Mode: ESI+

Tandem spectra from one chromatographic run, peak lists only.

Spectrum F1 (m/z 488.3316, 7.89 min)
313.2755:10 314.2740:11 485.3670:8 488.3337:100

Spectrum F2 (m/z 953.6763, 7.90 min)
166.0960:4 284.8200:4 559.5264:4 953.6732:100

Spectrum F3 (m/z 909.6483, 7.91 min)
124.0881:3 177.1133:1 247.1628:3 685.4373:1 686.4369:2 909.6469:100

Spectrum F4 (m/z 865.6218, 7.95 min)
133.0895:2 168.1070:2 508.2446:3 533.2614:2 821.4953:2 865.6222:100

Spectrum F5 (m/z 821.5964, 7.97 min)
124.0824:1 166.0903:1 469.3239:1 561.5012:1 731.4169:1 757.6288:1 819.9768:1 821.5966:100

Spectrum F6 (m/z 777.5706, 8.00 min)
204.0872:2 362.3054:2 749.2252:2 775.0377:2 775.2145:3 775.4330:3 777.5709:100

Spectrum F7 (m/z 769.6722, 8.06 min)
148.0049:14 178.9998:43 194.9956:27 197.0108:8 198.9952:8 210.9930:12 213.0030:14 228.9994:15 230.0021:6 267.0856:10 435.2775:10 449.2921:7 486.2688:6 488.2827:21 489.2857:6 687.5884:7 766.4976:7 769.6752:100

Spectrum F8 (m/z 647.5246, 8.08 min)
109.1027:5 147.1178:5 149.1328:6 161.1320:5 163.1474:5 175.1474:5 219.2116:9 221.1541:6 237.2225:8 247.1688:7 255.2326:8 261.1863:7 311.2750:5 321.2568:5 339.2679:16 357.2796:100 358.2826:30 645.4899:15

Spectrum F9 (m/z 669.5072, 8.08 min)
89.0589:3 115.0714:2 133.0851:2 277.2236:2 283.2639:3 295.2235:12 296.2294:2 309.2557:2 311.2943:4 337.2543:3 355.2649:6 634.3450:3 634.5495:2 660.7639:2 666.1232:2 666.6226:8 667.6243:11 669.5067:100

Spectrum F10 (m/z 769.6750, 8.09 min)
148.0073:15 164.9863:12 179.0009:39 180.9805:14 194.9966:17 196.9748:11 197.0121:15 210.9914:15 213.0067:24 214.9879:7 228.9983:22 281.1038:9 362.3028:8 435.2859:9 486.2629:12 488.2737:12 766.6480:8 769.6721:100

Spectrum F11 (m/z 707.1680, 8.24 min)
223.0664:2 224.0667:2 267.0007:3 285.0063:3 300.0636:3 355.0727:3 356.0717:3 357.0670:6 358.0670:2 371.1025:2 431.0904:3 704.5978:5 704.8074:4 705.0020:6 705.1995:4 705.3919:3 705.5946:3 707.1700:100

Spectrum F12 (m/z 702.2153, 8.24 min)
149.0448:8 167.0565:8 223.0646:32 266.9980:10 281.0504:13 285.0128:9 299.0623:19 341.0195:20 342.0212:10 355.0706:100 356.0701:22 357.0735:16 359.0305:22 371.1010:17 372.1052:10 373.0950:9 429.0892:20 430.0938:9

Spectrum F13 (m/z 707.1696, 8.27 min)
73.0468:2 223.0668:2 266.9965:1 287.0047:2 299.0680:3 300.0620:2 301.0586:1 343.0194:2 355.0696:5 356.0692:5 357.0665:4 360.0348:2 361.0251:1 431.0850:1 704.5895:2 704.7933:2 705.2007:2 707.1672:100

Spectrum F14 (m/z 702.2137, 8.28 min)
149.0437:19 223.0639:65 225.0409:15 266.9973:19 281.0522:23 282.0552:11 285.0120:30 299.0611:39 341.0198:31 355.0692:100 356.0693:30 357.0686:25 359.0308:48 360.0300:14 371.1023:34 372.1013:14 429.0899:21 430.0883:17

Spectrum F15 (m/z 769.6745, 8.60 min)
164.9855:15 179.0006:28 194.9958:25 198.9911:11 213.0086:18 229.0015:21 373.1913:16 413.1991:48 415.1950:12 431.2071:37 432.2082:11 449.2205:20 720.5274:17 729.4568:43 730.4633:16 731.4724:52 732.4768:12 769.6741:100

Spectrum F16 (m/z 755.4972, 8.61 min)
345.1689:7 347.1851:7 697.5372:8 698.5444:6 719.5187:100 720.5231:42 721.5295:11 753.9200:3

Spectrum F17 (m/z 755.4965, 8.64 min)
80.9473:3 182.0540:4 264.1406:3 345.1704:5 345.2410:4 347.1876:6 349.1920:3 419.2509:5 697.5428:4 698.5369:5 719.5215:100 720.5234:45 721.5266:13 753.5300:4

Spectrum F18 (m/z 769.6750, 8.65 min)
164.9857:13 179.0018:31 180.0016:7 180.9803:17 194.9966:31 197.0110:10 198.9927:9 210.9909:10 213.0078:19 229.0014:22 281.1053:10 283.0829:8 413.1991:13 431.2085:8 435.2843:8 488.2772:13 731.4735:11 769.6754:100

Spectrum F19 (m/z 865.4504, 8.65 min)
508.2519:5 529.2957:5 695.5264:10 696.5251:6 697.5387:100 698.5403:44 699.5486:10 700.5523:4 797.4421:4 863.5580:4

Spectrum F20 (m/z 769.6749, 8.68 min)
148.0037:5 164.9859:8 179.0016:31 180.0022:7 194.9960:17 196.9750:7 197.0120:12 198.9913:6 210.9920:8 213.0071:16 214.9862:10 229.0009:15 230.0030:9 267.0863:5 435.2790:8 488.2821:8 766.4913:5 769.6720:100

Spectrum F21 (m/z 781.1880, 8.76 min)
223.0641:4 224.0649:3 281.0521:4 299.0622:4 300.0673:3 301.0584:3 341.0195:4 355.0707:9 356.0701:9 357.0681:10 358.0679:3 359.0288:4 360.0314:3 371.1000:2 373.0956:4 430.0900:3 431.0901:4 781.1866:100

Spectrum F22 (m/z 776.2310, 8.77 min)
223.0638:27 224.0631:8 266.9976:8 281.0506:15 285.0096:11 297.0836:11 299.0621:28 300.0633:8 341.0182:22 355.0703:100 356.0710:36 357.0677:18 359.0295:23 360.0273:9 371.1009:28 372.1010:11 429.0890:24 430.0867:10

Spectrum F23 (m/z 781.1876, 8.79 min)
223.0633:8 281.0500:3 285.0134:3 299.0616:6 300.0618:4 301.0574:3 341.0212:3 355.0704:12 356.0704:8 357.0685:11 358.0661:3 359.0331:3 359.0608:3 360.0313:4 361.0254:3 371.1006:3 373.0950:3 781.1887:100

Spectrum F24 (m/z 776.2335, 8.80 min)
73.0469:12 149.0445:14 223.0647:45 225.0403:11 266.9999:11 281.0496:24 297.0833:16 299.0618:28 341.0187:15 355.0694:100 356.0716:35 357.0664:19 359.0284:30 361.0238:11 371.1017:27 372.1029:12 429.0906:23 430.0935:13

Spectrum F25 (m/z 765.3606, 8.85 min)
179.0013:3 597.4481:100 598.4521:39 599.4565:11

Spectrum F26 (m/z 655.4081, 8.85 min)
80.9475:17 82.9465:5 135.1142:3 268.2657:10 355.2678:3 359.2928:4 419.2612:11 597.4521:25 598.4630:10 599.4539:4 619.4319:100 620.4349:45 621.4341:7 652.7865:4 653.4311:12 653.7783:14 655.4064:4

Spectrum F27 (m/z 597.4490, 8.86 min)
193.0779:4 237.1103:3 310.3114:6 311.3220:7 317.2123:4 558.0111:4 595.4887:5 597.4483:100

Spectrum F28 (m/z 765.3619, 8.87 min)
164.9876:5 179.0015:11 194.9957:11 210.9929:4 213.0069:7 214.9852:3 229.0021:9 249.0806:5 435.2772:4 464.2824:6 597.4501:100 598.4543:36 599.4521:9

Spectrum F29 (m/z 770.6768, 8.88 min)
148.0014:7 164.9847:10 179.0008:55 180.9824:12 194.9959:44 196.0003:7 197.0112:26 210.9916:24 213.0062:19 214.9868:15 228.9999:24 249.0767:10 267.0858:11 435.2795:13 449.2904:8 488.2803:11 597.4456:7 770.6763:100

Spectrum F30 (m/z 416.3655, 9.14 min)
122.0725:4 123.0798:4 150.0676:22 151.0757:100 152.0808:17 164.0824:3 177.0908:6 191.1070:24 416.3643:25

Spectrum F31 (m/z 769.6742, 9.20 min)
148.0057:5 164.9844:11 167.0693:5 179.0012:23 180.0011:5 180.9813:13 194.9960:24 197.0114:17 198.9928:7 210.9917:6 213.0063:13 214.9866:11 229.0014:6 263.0942:5 435.2773:8 436.2814:6 449.2984:6 769.6732:100

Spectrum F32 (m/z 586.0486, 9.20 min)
123.0420:6 145.1008:5 165.0906:32 210.0832:5 245.0442:6 267.9436:5 268.9891:5 331.9566:9 455.9913:8 475.9963:19 558.0166:100 559.0231:7 586.0459:58

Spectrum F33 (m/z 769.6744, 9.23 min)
164.9860:7 167.0687:4 179.0005:29 179.9993:5 180.9811:5 194.9969:21 197.0115:11 210.9906:6 213.0082:12 214.9846:7 228.9998:9 247.0173:5 249.0804:5 267.0906:9 281.1038:5 435.2809:7 449.2974:5 769.6765:100

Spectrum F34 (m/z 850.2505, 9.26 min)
223.0636:22 281.0505:10 285.0100:14 297.0832:7 299.0620:22 300.0633:7 341.0193:13 355.0699:100 356.0717:35 357.0662:16 359.0288:21 360.0285:6 371.1015:35 372.1008:11 429.0878:23 430.0899:10 445.1223:10 446.1241:6

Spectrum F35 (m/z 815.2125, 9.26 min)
147.0663:19 149.0447:22 167.0558:14 221.0860:23 225.0437:16 239.0947:25 266.9963:12 281.0521:28 285.0105:23 299.0625:43 341.0154:13 344.9783:11 355.0704:100 356.0702:28 357.0702:16 359.0287:16 415.0370:18 416.0348:10

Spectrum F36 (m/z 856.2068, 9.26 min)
225.0581:10 268.9988:9 281.0504:8 283.0505:8 286.0100:7 286.9992:7 299.0643:13 300.0699:9 341.0165:7 355.0725:34 356.0685:15 357.0695:43 358.0718:16 371.1020:11 372.1044:7 373.1000:7 430.0867:10 856.2073:100

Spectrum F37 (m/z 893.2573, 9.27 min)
149.0462:11 167.0556:9 223.0636:9 239.0958:11 266.9971:9 281.0499:15 299.0605:27 341.0210:17 355.0711:100 356.0729:33 357.0661:17 358.0699:8 359.0287:19 360.0333:12 371.1008:20 415.0363:11 429.0887:12 430.0875:7

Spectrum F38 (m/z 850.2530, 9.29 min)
73.0475:11 223.0634:20 267.0002:24 281.0534:20 285.0117:21 297.0761:8 299.0599:22 341.0142:10 355.0695:100 356.0742:30 357.0690:17 359.0295:16 371.1002:38 373.0932:11 429.0909:27 430.0883:16 445.1159:11 808.0376:8

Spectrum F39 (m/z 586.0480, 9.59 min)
133.1003:3 209.0794:4 371.9688:3 393.9707:10 413.9759:9 455.9879:13 475.9903:18 494.0032:5 558.0172:100 559.0226:15 583.3614:3 586.0494:50

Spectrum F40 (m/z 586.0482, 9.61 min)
124.0465:3 209.1195:3 308.2917:5 309.2952:4 309.9450:4 373.9711:3 393.9730:5 455.9898:11 475.9900:9 494.0033:4 558.0163:100 559.0200:18 586.0479:38

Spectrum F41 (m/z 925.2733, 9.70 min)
223.0645:15 281.0533:14 285.0115:10 297.0824:11 299.0650:25 355.0715:100 356.0712:39 357.0699:12 359.0285:19 371.1009:40 372.1001:18 373.0927:11 429.0895:41 430.0948:13 431.0874:12 445.1213:14 922.0085:84 923.0115:25

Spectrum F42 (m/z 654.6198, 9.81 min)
209.0814:8 247.2402:5 268.2654:25 269.2604:6 654.6190:100

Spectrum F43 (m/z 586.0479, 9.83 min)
287.9485:6 393.9712:11 413.9756:6 455.9885:9 475.9944:11 494.0044:5 558.0162:100 559.0222:20 583.4536:5 586.0468:33

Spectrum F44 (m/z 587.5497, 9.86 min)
125.9932:2 393.9700:7 413.9747:2 455.9893:6 475.9912:11 494.0033:3 496.0054:2 503.0456:2 558.0189:46 559.0195:5 585.0542:3 586.0468:23 587.5468:100

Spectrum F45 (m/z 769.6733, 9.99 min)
148.0033:7 164.9844:10 179.0015:23 180.9830:5 194.9967:21 195.9928:7 197.0114:17 198.9895:6 210.9938:18 213.0050:20 214.9981:6 229.0029:12 281.1110:9 283.0890:6 435.2689:5 449.2899:5 488.2793:17 769.6736:100
